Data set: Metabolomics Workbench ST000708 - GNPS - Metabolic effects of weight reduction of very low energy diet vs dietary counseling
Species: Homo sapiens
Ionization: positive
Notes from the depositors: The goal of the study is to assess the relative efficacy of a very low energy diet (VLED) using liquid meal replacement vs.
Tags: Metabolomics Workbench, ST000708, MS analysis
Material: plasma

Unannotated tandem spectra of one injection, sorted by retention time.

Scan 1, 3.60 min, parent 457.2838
# Peak m/z;int
323.226;1.000
341.233;0.029
397.261;0.110
397.291;0.079
457.284;0.900

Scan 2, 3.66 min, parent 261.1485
# Peak m/z;int
98.975;1.000
99.979;0.773
140.000;0.377
141.003;0.719
141.039;0.230
159.028;0.253
160.035;0.212
200.066;0.379
220.060;0.249
261.147;0.217

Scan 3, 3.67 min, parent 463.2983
# Peak m/z;int
104.992;0.077
329.244;0.047
341.014;0.078
342.019;0.242
381.299;1.000
403.285;0.470
430.089;0.115
445.367;0.083
446.125;0.192
463.293;0.582

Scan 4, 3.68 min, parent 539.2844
# Peak m/z;int
212.999;0.038
213.011;0.025
381.294;0.064
405.232;0.180
449.237;0.020
479.264;1.000
539.286;0.275

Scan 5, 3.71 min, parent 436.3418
# Peak m/z;int
149.024;0.506
167.033;0.106
213.934;0.027
261.147;0.037
279.160;0.049
353.186;0.030
391.283;0.478
419.310;0.071
419.380;0.032
436.343;1.000

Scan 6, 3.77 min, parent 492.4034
# Peak m/z;int
100.113;0.033
102.127;1.000
149.025;0.082
251.047;0.054
307.104;0.113
363.174;0.338
391.292;0.037
419.232;0.197
475.298;0.363
492.404;0.583

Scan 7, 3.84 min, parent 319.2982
# Peak m/z;int
95.085;0.040
109.105;0.053
135.122;0.057
154.933;0.106
206.130;0.035
214.952;0.143
214.970;0.059
277.149;0.040
302.226;0.042
319.299;1.000

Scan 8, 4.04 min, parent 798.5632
# Peak m/z;int
149.023;0.024
184.072;0.142
391.283;0.109
780.543;1.000
798.562;0.550

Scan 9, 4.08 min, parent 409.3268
# Peak m/z;int
57.074;0.020
149.022;0.563
150.026;0.251
167.031;0.083
168.038;0.041
279.154;0.027
280.165;0.047
349.274;0.023
392.287;0.415
409.329;1.000

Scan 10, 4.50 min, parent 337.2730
# Peak m/z;int
84.086;0.205
151.085;0.152
152.044;0.153
216.951;1.000
236.144;0.578
236.183;0.122
254.148;0.395
254.166;0.253
295.214;0.273
337.276;0.273

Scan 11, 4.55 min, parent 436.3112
# Peak m/z;int
149.023;0.100
153.059;0.053
353.200;0.027
372.269;0.021
374.274;0.060
376.290;0.590
391.280;0.083
418.336;0.017
419.307;0.018
436.311;1.000

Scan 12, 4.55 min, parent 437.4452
# Peak m/z;int
88.114;0.122
100.112;0.857
256.966;0.093
375.277;0.210
377.292;1.000
392.282;0.215
392.297;0.172
401.361;0.231
419.410;0.118
437.443;0.699

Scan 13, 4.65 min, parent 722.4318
# Peak m/z;int
101.112;0.008
102.128;0.177
433.163;0.009
509.186;0.023
565.248;0.014
621.309;0.317
722.429;1.000

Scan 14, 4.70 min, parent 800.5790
# Peak m/z;int
184.073;0.210
782.567;1.000
800.578;0.695

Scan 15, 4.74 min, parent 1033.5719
# Peak m/z;int
413.266;0.415
641.244;0.016
643.291;0.772
1033.570;1.000

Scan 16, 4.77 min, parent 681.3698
# Peak m/z;int
223.052;0.044
271.205;0.046
279.115;0.053
335.177;0.086
397.059;0.023
453.122;0.100
509.185;0.351
565.247;0.316
621.308;1.000
681.369;0.052

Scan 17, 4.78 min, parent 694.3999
# Peak m/z;int
74.098;0.090
184.071;0.015
271.203;0.009
279.109;0.021
509.192;0.046
565.244;0.018
579.535;0.132
621.309;0.285
694.396;1.000

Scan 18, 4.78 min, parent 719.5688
# Peak m/z;int
125.002;0.006
184.073;0.300
465.338;0.017
659.253;0.012
701.536;0.008
701.576;0.018
717.294;0.014
719.563;1.000

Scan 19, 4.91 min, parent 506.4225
# Peak m/z;int
88.077;0.052
88.113;1.000
257.006;0.036
278.202;0.033
418.376;0.261
419.267;0.082
446.372;0.343
471.228;0.076
476.227;0.044
488.385;0.044

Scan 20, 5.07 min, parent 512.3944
# Peak m/z;int
125.059;0.142
375.320;0.253
389.336;0.156
391.362;0.335
407.358;0.474
417.333;0.290
435.347;0.635
495.356;0.167
495.378;0.236
512.393;1.000

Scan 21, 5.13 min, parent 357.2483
# Peak m/z;int
118.923;0.100
162.945;0.143
180.971;0.110
222.020;0.198
236.230;0.125
236.248;0.125
264.263;0.166
340.152;0.151
348.241;0.667
357.251;1.000

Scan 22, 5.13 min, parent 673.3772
# Peak m/z;int
184.071;0.403
638.498;1.000
655.548;0.507

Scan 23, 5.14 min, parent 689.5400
# Peak m/z;int
184.074;0.125
468.500;0.059
498.489;0.228
514.440;0.077
514.473;0.157
622.473;0.150
622.498;0.119
638.422;0.052
638.454;0.249
681.549;1.000

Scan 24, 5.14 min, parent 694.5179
# Peak m/z;int
280.263;0.013
448.780;0.021
474.471;0.096
492.475;0.096
579.542;0.103
635.463;0.010
654.428;0.013
664.983;0.065
692.290;0.014
694.516;1.000

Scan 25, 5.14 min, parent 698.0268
# Peak m/z;int
146.982;0.028
474.473;0.045
475.474;0.046
492.482;0.038
514.457;0.549
515.461;0.474
638.452;1.000
639.454;0.803
695.258;0.023
698.030;0.224

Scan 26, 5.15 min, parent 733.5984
# Peak m/z;int
124.995;0.022
184.072;0.615
186.081;0.020
548.342;0.047
675.539;1.000
675.588;0.091
733.590;0.952

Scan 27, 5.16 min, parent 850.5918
# Peak m/z;int
184.072;0.130
791.503;0.045
832.581;0.667
850.587;1.000

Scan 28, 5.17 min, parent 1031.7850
# Peak m/z;int
694.509;0.114
697.547;0.171
1028.928;0.185
1031.793;1.000

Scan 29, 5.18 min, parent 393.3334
# Peak m/z;int
114.135;0.042
149.023;1.000
150.026;0.973
151.027;0.573
167.034;0.165
168.037;0.063
169.041;0.088
280.171;0.044
281.161;0.099
393.335;0.870

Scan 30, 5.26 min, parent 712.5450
# Peak m/z;int
184.072;0.337
500.500;0.083
518.495;0.076
540.475;0.305
664.466;0.391
700.486;0.232
700.508;0.153
701.545;0.319
701.570;0.251
712.539;1.000

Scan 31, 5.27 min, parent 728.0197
# Peak m/z;int
184.073;0.151
184.087;0.024
469.271;0.044
500.483;0.078
518.479;0.041
518.499;0.028
651.399;0.030
698.459;0.030
698.485;0.025
728.019;1.000

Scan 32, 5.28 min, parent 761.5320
# Peak m/z;int
184.072;0.200
219.173;0.669
540.471;0.284
632.333;0.268
664.466;0.438
688.394;0.284
703.562;0.526
723.540;1.000
731.518;0.543
731.561;0.143

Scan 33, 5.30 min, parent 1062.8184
# Peak m/z;int
184.071;0.033
540.486;0.036
664.466;0.130
665.486;0.037
700.483;0.027
700.508;0.059
701.563;0.412
723.542;0.755
724.536;0.186
1062.820;1.000

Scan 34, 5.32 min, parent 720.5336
# Peak m/z;int
184.074;0.018
280.265;0.015
461.793;0.037
500.478;0.106
518.495;0.112
654.420;0.027
680.447;0.026
690.996;0.062
718.222;0.015
720.532;1.000

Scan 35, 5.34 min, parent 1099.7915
# Peak m/z;int
664.452;0.064
664.466;0.051
697.527;0.026
699.532;0.039
723.509;0.035
723.536;0.252
723.565;0.287
724.511;0.093
724.562;0.106
1099.795;1.000

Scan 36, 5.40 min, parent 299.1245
# Peak m/z;int
96.953;0.269
130.937;1.000
153.019;0.035
187.000;0.903
239.104;0.088
243.066;0.602
243.087;0.066
283.067;0.072
299.126;0.462

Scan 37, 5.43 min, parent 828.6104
# Peak m/z;int
184.072;0.242
551.506;0.021
683.447;0.028
810.597;1.000

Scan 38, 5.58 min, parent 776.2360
# Peak m/z;int
146.981;0.040
571.470;0.074
593.450;1.000
717.444;0.962
776.231;0.083

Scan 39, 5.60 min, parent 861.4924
# Peak m/z;int
283.019;0.050
593.431;0.069
593.460;0.055
601.522;0.058
717.429;0.100
717.448;0.140
753.540;0.097
776.514;1.000
776.560;0.152
844.544;0.068

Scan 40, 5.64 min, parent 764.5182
# Peak m/z;int
184.075;0.039
579.535;0.044
581.450;0.063
593.443;0.028
623.493;0.128
693.447;0.040
705.446;0.079
717.459;0.034
752.521;0.245
764.528;1.000

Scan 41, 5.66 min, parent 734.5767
# Peak m/z;int
184.072;0.470
185.078;0.187
186.079;0.208
536.501;0.070
554.518;0.404
572.525;1.000
593.454;0.135
691.442;0.079
730.525;0.094
730.563;0.075

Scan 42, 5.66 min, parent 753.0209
# Peak m/z;int
146.982;0.198
184.073;0.094
547.476;0.247
548.485;0.157
569.454;0.869
570.458;0.776
693.451;0.899
694.453;1.000
751.117;0.176
753.019;0.357

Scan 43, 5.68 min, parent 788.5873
# Peak m/z;int
184.073;0.190
730.538;1.000

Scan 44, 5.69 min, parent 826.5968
# Peak m/z;int
184.073;0.292
621.489;0.079
643.471;0.702
767.463;0.761
808.587;1.000

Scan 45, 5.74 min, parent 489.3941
# Peak m/z;int
131.088;0.050
149.096;0.062
165.086;0.046
177.093;0.172
191.144;0.037
303.231;0.065
331.256;0.052
401.384;0.063
429.371;0.738
489.394;1.000

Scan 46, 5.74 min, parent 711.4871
# Peak m/z;int
59.067;0.167
528.479;1.000
652.452;0.595
652.474;0.450

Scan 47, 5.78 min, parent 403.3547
# Peak m/z;int
137.059;0.228
161.138;0.089
259.154;0.050
320.179;0.112
367.282;0.120
385.336;0.230
403.358;1.000

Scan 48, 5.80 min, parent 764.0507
# Peak m/z;int
619.464;0.292
623.516;0.252
666.491;0.518
705.585;0.334
725.529;0.252
725.562;0.753
726.553;0.545
734.039;0.294
734.063;0.437
764.054;1.000

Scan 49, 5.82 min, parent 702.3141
# Peak m/z;int
184.072;1.000
185.080;0.047
185.101;0.047

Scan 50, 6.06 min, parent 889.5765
# Peak m/z;int
184.073;0.062
621.489;0.065
629.552;0.299
745.481;0.086
745.518;0.023
803.961;0.031
804.548;0.522
806.567;1.000
829.553;0.033

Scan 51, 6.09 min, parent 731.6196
# Peak m/z;int
184.073;1.000
185.076;0.212
186.077;0.092
713.550;0.021
713.589;0.029

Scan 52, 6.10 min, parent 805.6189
# Peak m/z;int
184.072;0.289
600.499;0.006
621.483;0.009
622.491;0.083
745.469;0.011
746.478;0.096
782.534;0.007
782.566;0.017
803.004;0.007
805.612;1.000

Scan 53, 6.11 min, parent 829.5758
# Peak m/z;int
146.981;0.036
624.504;0.079
645.484;0.123
646.487;0.845
769.479;0.085
770.480;1.000
826.906;0.052

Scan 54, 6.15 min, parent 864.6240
# Peak m/z;int
184.073;0.107
806.567;1.000
864.622;0.173

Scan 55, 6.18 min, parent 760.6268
# Peak m/z;int
125.000;0.043
184.073;1.000
185.076;0.438
186.078;0.197
758.148;0.095

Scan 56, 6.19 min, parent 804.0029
# Peak m/z;int
146.981;0.032
184.074;0.055
599.505;0.060
621.489;0.892
745.478;1.000
782.560;0.030
783.573;0.027
801.979;0.029

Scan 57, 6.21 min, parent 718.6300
# Peak m/z;int
125.000;0.030
184.073;1.000
185.076;0.194
700.582;0.045
716.302;0.027

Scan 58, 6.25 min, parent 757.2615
# Peak m/z;int
184.072;1.000
185.072;0.121
185.083;0.063
496.368;0.052

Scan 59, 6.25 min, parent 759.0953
# Peak m/z;int
86.097;0.037
124.999;0.090
184.072;1.000
185.074;0.188
496.339;0.027
756.153;0.033
757.150;0.063

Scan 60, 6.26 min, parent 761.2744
# Peak m/z;int
124.999;0.029
184.073;1.000
185.076;0.425
186.077;0.296
187.078;0.035
759.151;0.059

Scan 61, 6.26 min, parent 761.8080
# Peak m/z;int
124.999;0.036
184.073;1.000
185.076;0.493
186.077;0.383
187.080;0.055
759.151;0.078

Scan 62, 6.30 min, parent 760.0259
# Peak m/z;int
86.098;0.022
125.000;0.055
184.073;1.000
185.075;0.237
186.077;0.027
757.148;0.040

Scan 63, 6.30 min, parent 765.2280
# Peak m/z;int
579.538;0.042
580.537;0.210
623.502;0.102
624.508;1.000

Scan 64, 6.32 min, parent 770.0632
# Peak m/z;int
184.072;0.426
502.330;0.075
579.537;0.088
580.541;0.346
581.544;0.258
597.489;0.130
721.490;0.131
758.573;0.995
759.575;1.000
770.061;0.365

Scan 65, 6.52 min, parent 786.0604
# Peak m/z;int
124.999;0.042
184.073;1.000
185.076;0.200
186.077;0.028
783.085;0.030

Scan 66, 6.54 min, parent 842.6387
# Peak m/z;int
184.074;0.107
759.570;0.022
784.586;1.000
842.631;0.234

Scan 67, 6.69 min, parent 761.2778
# Peak m/z;int
86.098;0.031
125.000;0.083
184.073;1.000
184.961;0.021
185.075;0.373
496.338;0.021
497.341;0.034
759.161;0.148

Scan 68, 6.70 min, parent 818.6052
# Peak m/z;int
184.072;0.212
760.586;0.459
818.607;1.000

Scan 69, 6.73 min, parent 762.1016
# Peak m/z;int
125.000;0.048
184.074;1.000
185.076;0.277
186.078;0.072
759.158;0.025
760.159;0.036

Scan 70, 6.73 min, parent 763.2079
# Peak m/z;int
124.999;0.031
184.073;1.000
185.076;0.406
186.078;0.273
187.081;0.032
761.157;0.051

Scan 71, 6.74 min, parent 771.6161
# Peak m/z;int
184.073;0.190
185.077;0.025
504.346;0.008
577.517;0.008
599.498;0.024
630.542;0.013
723.494;0.030
760.584;0.217
761.590;0.036
771.607;1.000

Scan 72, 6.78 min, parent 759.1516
# Peak m/z;int
184.073;1.000
185.077;0.137
757.154;0.030

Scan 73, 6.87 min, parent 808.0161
# Peak m/z;int
184.072;0.635
603.532;0.351
625.487;0.098
625.512;0.402
625.552;0.130
627.548;0.081
749.504;1.000
786.604;0.293
787.603;0.449
788.615;0.228

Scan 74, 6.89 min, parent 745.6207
# Peak m/z;int
184.073;0.340
603.537;0.050
604.539;0.729
727.611;0.015
745.616;1.000

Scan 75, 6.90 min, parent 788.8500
# Peak m/z;int
86.098;0.023
125.000;0.062
184.073;1.000
185.076;0.507
186.078;0.244
786.090;0.133

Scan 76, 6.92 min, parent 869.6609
# Peak m/z;int
184.073;0.102
786.602;1.000
811.603;0.061
869.671;0.137

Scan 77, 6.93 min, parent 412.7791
# Peak m/z;int
86.097;0.021
124.998;0.029
319.194;1.000
320.190;0.030
323.225;0.081
412.780;0.272

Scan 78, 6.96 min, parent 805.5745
# Peak m/z;int
184.072;0.036
502.329;0.105
504.313;0.015
506.364;0.094
603.533;0.048
663.436;0.043
664.267;0.016
746.499;0.020
765.481;0.031
805.576;1.000

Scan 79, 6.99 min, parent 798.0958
# Peak m/z;int
184.073;1.000
185.073;0.069
502.332;0.039
625.513;0.121
626.541;0.055
749.505;0.163
750.509;0.073
786.602;0.814
787.601;0.701
798.087;0.410

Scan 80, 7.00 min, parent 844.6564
# Peak m/z;int
184.072;0.122
786.601;1.000
844.654;0.275

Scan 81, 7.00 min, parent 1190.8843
# Peak m/z;int
184.074;0.051
786.604;0.347
787.595;0.217
787.639;0.046
808.585;0.395
809.563;0.050
809.591;0.183
811.606;0.030
813.624;0.063
1190.886;1.000

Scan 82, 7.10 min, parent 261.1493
# Peak m/z;int
67.061;0.044
98.976;1.000
99.977;0.483
99.994;0.107
140.003;0.191
141.001;0.415
159.003;0.203
220.060;0.319

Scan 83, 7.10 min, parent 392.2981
# Peak m/z;int
71.087;0.028
121.031;0.023
149.022;1.000
150.026;0.529
167.033;0.118
168.036;0.060
262.148;0.027
279.159;0.033
280.163;0.068

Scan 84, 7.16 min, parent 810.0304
# Peak m/z;int
184.073;1.000
526.333;0.083
626.526;0.107
629.579;0.058
651.516;0.064
750.513;0.149
750.559;0.059
784.583;0.070
807.623;0.054
807.651;0.051

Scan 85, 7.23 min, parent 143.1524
# Peak m/z;int
55.060;0.007
59.064;0.115
60.048;0.038
84.083;0.062
97.065;0.006
101.109;0.139
102.091;0.079
102.133;0.007
125.095;0.012
143.155;1.000

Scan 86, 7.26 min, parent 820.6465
# Peak m/z;int
184.073;0.414
679.570;0.065
761.538;0.027
762.599;1.000

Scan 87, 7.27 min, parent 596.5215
# Peak m/z;int
299.254;0.172
311.258;0.373
325.268;0.265
337.274;0.151
519.471;0.378
519.490;0.157
547.479;0.446
561.488;1.000
579.494;0.484
596.526;0.996

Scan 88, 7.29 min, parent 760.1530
# Peak m/z;int
125.000;0.022
184.073;1.000
185.076;0.065

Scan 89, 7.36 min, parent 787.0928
# Peak m/z;int
125.001;0.033
184.074;1.000
185.077;0.129
768.645;0.023

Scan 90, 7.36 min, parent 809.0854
# Peak m/z;int
184.073;0.890
624.570;0.402
625.577;0.412
626.520;0.409
626.584;0.312
748.569;0.552
749.507;0.317
749.561;1.000
750.525;0.377
784.587;0.796

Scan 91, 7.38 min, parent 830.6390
# Peak m/z;int
184.076;0.094
605.562;0.027
606.560;0.129
610.589;0.040
628.612;0.019
689.589;0.057
771.527;0.034
772.631;0.207
772.662;0.013
830.646;1.000

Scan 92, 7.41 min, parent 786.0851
# Peak m/z;int
184.074;1.000
185.078;0.043
768.646;0.021

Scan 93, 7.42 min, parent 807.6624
# Peak m/z;int
184.072;0.108
185.074;0.025
504.343;0.035
624.567;0.503
748.559;1.000

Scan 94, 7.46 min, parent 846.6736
# Peak m/z;int
184.073;0.142
788.616;1.000

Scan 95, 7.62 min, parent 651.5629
# Peak m/z;int
59.065;0.199
601.529;0.166
651.566;1.000

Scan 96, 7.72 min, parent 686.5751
# Peak m/z;int
311.267;0.046
313.256;0.035
339.277;0.067
339.295;0.398
387.282;0.175
413.288;0.056
651.525;0.436
651.553;0.146
669.545;0.555
686.572;1.000

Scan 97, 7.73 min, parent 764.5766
# Peak m/z;int
102.130;0.044
184.072;0.642
185.076;0.159
186.076;0.105
512.304;0.034
577.521;0.180
579.538;1.000
623.498;0.110
623.524;0.031
762.149;0.052

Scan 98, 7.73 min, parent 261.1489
# Peak m/z;int
98.973;1.000
99.977;0.514
140.003;0.256
141.035;0.321
159.000;0.307
159.030;0.375
160.041;0.650
201.080;0.153
202.119;0.231

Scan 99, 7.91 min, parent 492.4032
# Peak m/z;int
102.128;1.000
251.045;0.321
307.132;0.164
363.159;0.333
363.180;0.233
419.221;0.127
462.303;0.167
475.305;0.337
475.328;0.238
492.408;0.715

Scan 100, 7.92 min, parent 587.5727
# Peak m/z;int
313.273;0.256
314.278;0.270
552.508;1.000
570.519;0.042

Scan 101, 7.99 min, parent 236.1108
# Peak m/z;int
99.046;0.023
117.053;0.051
124.089;0.044
134.033;0.055
151.086;0.039
159.065;1.000
180.109;0.095
219.092;0.058
236.114;0.650

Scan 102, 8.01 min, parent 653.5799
# Peak m/z;int
59.061;0.124
339.290;0.283
356.306;0.489
381.304;0.150
463.381;0.165
548.476;0.495
576.506;0.138
603.550;0.189
618.549;0.334
653.587;1.000

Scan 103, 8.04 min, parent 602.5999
# Peak m/z;int
224.236;0.149
236.238;1.000
254.248;0.104
262.252;0.424
264.270;0.131
280.264;0.082
329.298;0.061
567.529;0.247
572.590;0.072
584.581;0.201

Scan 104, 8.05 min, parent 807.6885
# Peak m/z;int
184.073;0.041
185.075;0.008
600.595;0.009
624.515;0.021
624.627;0.073
666.605;0.010
748.488;0.020
748.522;0.012
748.616;0.200
807.689;1.000

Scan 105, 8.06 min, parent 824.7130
# Peak m/z;int
184.073;0.055
640.600;0.072
641.604;0.495
764.593;0.100
765.596;1.000
822.034;0.031

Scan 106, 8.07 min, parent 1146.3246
# Peak m/z;int
281.062;0.059
341.022;0.074
355.067;0.135
371.104;0.152
429.083;0.049
445.128;0.065
503.102;0.064
835.695;0.048
1111.271;0.107
1146.326;1.000

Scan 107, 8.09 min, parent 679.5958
# Peak m/z;int
59.064;0.161
381.301;0.039
382.293;0.069
399.321;0.040
408.322;0.010
602.577;0.062
679.601;1.000

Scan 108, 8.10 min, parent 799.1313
# Peak m/z;int
184.077;0.071
264.268;0.559
282.294;0.152
600.602;0.133
618.620;0.632
619.603;0.135
780.666;1.000
780.715;0.089
781.677;0.578
799.132;0.112

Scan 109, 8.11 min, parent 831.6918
# Peak m/z;int
184.073;0.119
633.628;0.035
640.611;0.018
650.645;0.039
651.628;0.034
651.650;0.082
668.658;0.047
669.658;0.315
764.589;0.033
831.698;1.000

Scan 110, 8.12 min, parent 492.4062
# Peak m/z;int
102.130;1.000
149.062;0.228
363.177;0.531
419.229;0.277
419.354;0.516
475.293;0.446
475.318;0.322
475.406;0.476
475.429;0.240
492.407;0.218

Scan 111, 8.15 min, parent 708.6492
# Peak m/z;int
88.113;0.271
88.124;0.047
184.074;0.041
184.081;0.068
322.217;0.036
593.536;0.121
673.580;0.207
691.451;0.079
691.471;0.044
708.659;1.000

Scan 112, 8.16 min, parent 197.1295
# Peak m/z;int
84.082;0.166
96.052;0.118
113.035;0.744
114.952;0.464
141.094;0.465
151.113;0.259
154.981;0.225
155.088;1.000
155.977;0.296
197.131;0.970

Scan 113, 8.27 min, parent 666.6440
# Peak m/z;int
311.296;0.067
337.278;0.097
340.294;0.038
369.339;0.116
630.620;0.024
631.561;0.488
648.621;0.129
648.648;0.073
649.571;0.031
666.637;1.000

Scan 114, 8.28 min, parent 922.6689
# Peak m/z;int
654.619;0.056
778.607;0.129
837.681;0.629
840.671;0.014
840.703;0.025
860.658;0.017
862.662;0.022
863.584;0.023
892.606;0.015
922.667;1.000

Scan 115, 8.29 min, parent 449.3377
# Peak m/z;int
59.063;0.577
222.813;0.029
222.926;0.044
227.203;0.059
287.216;0.050
410.322;0.080
419.334;0.040
419.345;0.151
428.820;0.020
449.338;1.000

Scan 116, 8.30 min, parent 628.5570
# Peak m/z;int
355.289;0.464
383.315;0.385
411.348;0.296
439.380;0.151
467.414;0.255
495.454;0.120
523.460;0.216
593.545;0.112
593.575;0.057
628.549;1.000

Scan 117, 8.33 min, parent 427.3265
# Peak m/z;int
136.939;0.021
139.109;0.029
162.948;0.149
185.116;0.068
222.017;0.040
264.266;0.105
344.995;0.025
406.326;0.031
418.323;0.249
427.329;1.000

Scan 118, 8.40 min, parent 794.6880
# Peak m/z;int
184.074;0.033
264.268;0.109
495.368;0.016
577.519;0.018
614.620;0.060
616.644;0.010
632.644;0.023
653.551;0.019
735.521;0.011
794.686;1.000
